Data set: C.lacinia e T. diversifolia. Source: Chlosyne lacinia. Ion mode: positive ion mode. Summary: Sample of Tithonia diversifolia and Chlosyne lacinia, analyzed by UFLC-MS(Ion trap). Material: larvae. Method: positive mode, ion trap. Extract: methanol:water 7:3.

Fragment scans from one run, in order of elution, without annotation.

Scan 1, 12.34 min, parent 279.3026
149.1327:58 191.2110:2 201.1667:18 205.1288:29 215.2731:5 219.1240:100 243.2421:3 261.1437:3

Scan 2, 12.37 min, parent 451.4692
405.2387:100 406.2647:13 433.2506:15

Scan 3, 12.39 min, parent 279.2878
149.1068:43 173.1168:5 201.1343:5 205.1718:29 219.1572:100 223.2102:4 239.1171:7 243.1793:4 260.2419:7

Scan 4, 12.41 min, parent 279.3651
149.1786:31 201.1574:8 205.0817:14 205.2629:3 219.1480:100 237.1794:4 261.1567:4

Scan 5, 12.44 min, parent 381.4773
147.1523:6 149.1533:8 161.1862:6 169.1818:9 179.0800:6 181.1986:26 187.2096:11 189.1710:7 197.1331:32 201.1982:14 205.1596:7 215.1966:53 217.2722:5 221.0995:6 225.1655:30 243.1629:100 261.2108:67 265.2535:7 275.2246:23 279.1434:7 293.2352:8 363.2454:12

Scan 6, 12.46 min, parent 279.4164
149.1185:38 167.0858:3 173.1482:5 189.0041:2 191.2097:5 201.0877:16 202.0543:4 205.1159:24 215.2108:3 219.1380:100 233.1482:2 237.1478:2 263.1480:2

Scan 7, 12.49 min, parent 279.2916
149.1379:96 195.1483:13 201.1195:13 205.1828:38 219.1144:100 220.1798:6 232.1477:4 233.1170:8 243.0896:11 261.2848:11

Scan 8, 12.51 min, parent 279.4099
149.0823:39 191.0877:8 201.1329:29 204.2429:4 205.1299:8 219.1167:100 223.0857:3 233.1676:4 239.0232:3 261.2585:4

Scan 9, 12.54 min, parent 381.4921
151.1926:11 153.1686:9 160.9697:8 163.0937:7 165.1714:13 179.1923:18 181.1667:31 187.1667:16 195.2107:7 197.1899:45 199.2209:8 201.2020:26 215.1634:61 217.0979:17 225.1759:42 233.1189:8 243.1807:100 247.2387:10 261.2001:71 275.1849:43 279.2129:17 293.1850:27

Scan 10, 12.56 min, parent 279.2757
149.1475:44 173.2059:3 191.1428:5 201.1081:21 204.1231:4 205.1082:29 219.1357:100 233.1484:2 260.2117:6 261.2523:3

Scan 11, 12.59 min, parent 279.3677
149.1322:45 151.0856:4 201.1259:12 205.1098:21 207.1483:2 215.2104:2 219.1023:100 225.2109:2 233.1164:2

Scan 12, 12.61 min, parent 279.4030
149.1146:40 173.0546:6 201.1709:9 205.0938:12 206.1795:4 219.1307:100 222.9831:6
